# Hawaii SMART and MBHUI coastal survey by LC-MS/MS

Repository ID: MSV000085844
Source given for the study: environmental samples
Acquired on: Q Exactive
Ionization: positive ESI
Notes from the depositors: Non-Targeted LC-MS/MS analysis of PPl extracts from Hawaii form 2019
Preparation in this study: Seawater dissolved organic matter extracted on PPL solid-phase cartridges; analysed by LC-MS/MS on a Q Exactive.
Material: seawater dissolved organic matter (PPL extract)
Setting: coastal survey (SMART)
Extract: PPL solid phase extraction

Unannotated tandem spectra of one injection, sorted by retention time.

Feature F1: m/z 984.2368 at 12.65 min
91.058 = 100 / 299.062 = 70 / 167.055 = 60 / 355.070 = 59 / 149.045 = 47 / 359.029 = 42 / 418.995 = 42 / 285.010 = 32 / 225.043 = 29 / 415.037 = 26
239.095 = 25 / 344.976 = 23 / 223.064 = 20 / 475.004 = 20 / 489.057 = 14 / 268.978 = 13 / 371.102 = 13 / 429.089 = 11

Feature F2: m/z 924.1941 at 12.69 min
355.070 = 100 / 359.028 = 85 / 91.058 = 82 / 299.062 = 58 / 285.009 = 53 / 167.055 = 33 / 429.089 = 26 / 225.043 = 22 / 149.045 = 20 / 445.079 = 20
371.102 = 19 / 223.064 = 16 / 268.978 = 16 / 373.081 = 14 / 239.095 = 13 / 303.020 = 9 / 114.074 = 9 / 281.051 = 8

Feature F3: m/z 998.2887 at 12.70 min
355.070 = 100 / 299.062 = 74 / 91.058 = 73 / 359.028 = 73 / 285.010 = 65 / 429.089 = 27 / 167.055 = 26 / 225.043 = 25 / 371.101 = 21 / 149.045 = 18
268.978 = 17 / 223.063 = 15 / 373.080 = 13 / 303.020 = 11 / 281.051 = 11 / 239.095 = 10 / 341.017 = 9 / 114.074 = 8

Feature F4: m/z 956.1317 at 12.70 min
91.058 = 100 / 418.995 = 63 / 167.055 = 56 / 344.976 = 50 / 149.045 = 38 / 415.037 = 29 / 299.062 = 24 / 239.095 = 21 / 489.056 = 15 / 534.969 = 13
225.043 = 12 / 114.074 = 12 / 221.084 = 10 / 400.985 = 10 / 491.034 = 9 / 475.004 = 9 / 359.029 = 7 / 594.934 = 7

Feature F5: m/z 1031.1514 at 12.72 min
91.058 = 100 / 167.055 = 65 / 299.062 = 47 / 149.045 = 44 / 239.095 = 35 / 225.042 = 26 / 355.069 = 25 / 418.995 = 24 / 344.976 = 23 / 419.997 = 20
285.010 = 18 / 534.969 = 16 / 300.063 = 16 / 221.084 = 16 / 114.074 = 14 / 535.969 = 14 / 345.975 = 13 / 359.028 = 12

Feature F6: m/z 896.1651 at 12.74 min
91.058 = 100 / 418.995 = 75 / 167.055 = 74 / 149.045 = 58 / 344.976 = 50 / 415.037 = 40 / 239.095 = 36 / 299.062 = 33 / 359.028 = 24 / 534.970 = 22
225.043 = 20 / 221.084 = 18 / 489.055 = 16 / 355.070 = 13 / 400.984 = 13 / 475.003 = 13 / 114.074 = 13 / 285.009 = 12

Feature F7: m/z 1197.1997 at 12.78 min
91.058 = 100 / 167.055 = 67 / 149.045 = 43 / 299.062 = 32 / 418.995 = 29 / 239.095 = 28 / 344.976 = 19 / 225.043 = 16 / 419.994 = 15 / 285.010 = 14
114.074 = 14 / 359.029 = 13 / 355.071 = 12 / 534.970 = 11 / 240.096 = 11 / 535.971 = 10 / 168.056 = 10 / 221.085 = 10

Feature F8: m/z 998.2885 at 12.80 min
355.070 = 100 / 299.062 = 71 / 359.028 = 68 / 91.058 = 65 / 285.010 = 58 / 429.089 = 26 / 167.055 = 24 / 225.043 = 23 / 371.101 = 21 / 149.045 = 17
268.978 = 16 / 223.064 = 15 / 373.080 = 12 / 281.051 = 12 / 303.020 = 9 / 239.095 = 9 / 341.017 = 8 / 114.074 = 8

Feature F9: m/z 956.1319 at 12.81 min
91.058 = 100 / 167.055 = 80 / 418.995 = 76 / 149.045 = 52 / 344.977 = 34 / 239.095 = 32 / 299.062 = 31 / 225.043 = 20 / 534.969 = 20 / 415.037 = 18
221.084 = 15 / 460.951 = 15 / 489.056 = 14 / 114.074 = 12 / 400.984 = 10 / 594.938 = 10 / 359.027 = 9 / 683.009 = 9

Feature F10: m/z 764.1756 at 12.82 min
299.062 = 100 / 418.995 = 74 / 91.058 = 72 / 225.043 = 61 / 223.064 = 60 / 415.037 = 45 / 359.029 = 42 / 344.976 = 35 / 167.055 = 33 / 355.070 = 33
149.045 = 23 / 489.056 = 20 / 285.010 = 19 / 227.022 = 16 / 400.985 = 14 / 281.051 = 12 / 475.003 = 11 / 114.074 = 10

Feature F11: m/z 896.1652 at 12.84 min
91.058 = 100 / 418.995 = 96 / 167.055 = 80 / 149.045 = 64 / 239.095 = 41 / 344.976 = 40 / 299.062 = 33 / 415.037 = 25 / 534.970 = 22 / 489.055 = 22
225.043 = 21 / 221.084 = 20 / 359.028 = 19 / 400.984 = 17 / 114.074 = 13 / 460.951 = 12 / 475.003 = 11 / 285.010 = 9

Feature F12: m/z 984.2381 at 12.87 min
91.058 = 100 / 167.055 = 73 / 299.062 = 70 / 355.070 = 55 / 149.045 = 53 / 359.029 = 50 / 418.995 = 44 / 285.010 = 36 / 344.976 = 30 / 415.037 = 28
239.095 = 28 / 475.004 = 25 / 225.043 = 24 / 223.063 = 18 / 429.089 = 14 / 114.074 = 13 / 563.075 = 13 / 281.051 = 12

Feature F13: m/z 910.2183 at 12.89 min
91.058 = 100 / 418.995 = 83 / 167.055 = 63 / 359.029 = 63 / 299.062 = 57 / 149.045 = 51 / 355.070 = 51 / 344.976 = 32 / 445.084 = 32 / 285.010 = 29
415.036 = 25 / 489.056 = 20 / 239.095 = 20 / 225.043 = 20 / 475.005 = 18 / 223.064 = 16 / 400.985 = 15 / 114.074 = 13

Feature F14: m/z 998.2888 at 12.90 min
355.070 = 100 / 299.062 = 72 / 91.058 = 70 / 359.028 = 70 / 285.010 = 61 / 429.089 = 26 / 225.043 = 24 / 167.055 = 24 / 371.101 = 21 / 149.045 = 17
268.978 = 17 / 223.064 = 15 / 373.081 = 12 / 281.051 = 12 / 239.095 = 11 / 303.020 = 10 / 114.074 = 9 / 341.018 = 9

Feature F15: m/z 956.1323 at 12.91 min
91.058 = 100 / 167.056 = 67 / 418.996 = 51 / 344.977 = 46 / 149.045 = 42 / 299.062 = 31 / 239.095 = 28 / 415.036 = 22 / 225.043 = 17 / 460.952 = 15
534.970 = 14 / 114.074 = 12 / 221.084 = 12 / 594.937 = 11 / 359.029 = 9 / 489.056 = 7 / 285.010 = 6 / 683.008 = 6

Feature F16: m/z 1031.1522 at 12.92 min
91.058 = 100 / 167.056 = 78 / 149.045 = 58 / 418.995 = 45 / 299.062 = 33 / 239.096 = 27 / 419.996 = 25 / 225.043 = 23 / 344.975 = 23 / 300.062 = 16
355.069 = 16 / 415.036 = 14 / 114.074 = 13 / 285.010 = 13 / 359.029 = 13 / 221.084 = 11 / 475.002 = 11 / 345.976 = 10

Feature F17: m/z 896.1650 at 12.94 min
91.058 = 100 / 167.055 = 92 / 418.995 = 86 / 149.045 = 69 / 239.095 = 49 / 299.062 = 41 / 344.976 = 30 / 534.970 = 30 / 225.043 = 25 / 221.084 = 25
415.037 = 19 / 489.056 = 19 / 359.028 = 16 / 400.985 = 14 / 460.951 = 14 / 114.074 = 12 / 475.003 = 12 / 285.009 = 9

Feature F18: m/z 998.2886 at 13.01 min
355.070 = 100 / 299.062 = 74 / 359.028 = 71 / 91.058 = 69 / 285.010 = 60 / 429.089 = 26 / 167.055 = 24 / 225.043 = 22 / 371.101 = 22 / 268.978 = 17
149.045 = 16 / 223.064 = 14 / 373.081 = 12 / 281.051 = 12 / 239.095 = 11 / 303.020 = 10 / 114.074 = 9 / 341.018 = 9

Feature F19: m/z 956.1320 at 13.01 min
91.058 = 100 / 167.056 = 71 / 149.045 = 46 / 344.977 = 45 / 418.995 = 44 / 239.095 = 28 / 299.062 = 27 / 415.037 = 26 / 534.971 = 20 / 225.043 = 18
460.952 = 15 / 221.084 = 12 / 594.937 = 11 / 114.074 = 11 / 359.029 = 9 / 285.010 = 7 / 489.056 = 7 / 400.986 = 7
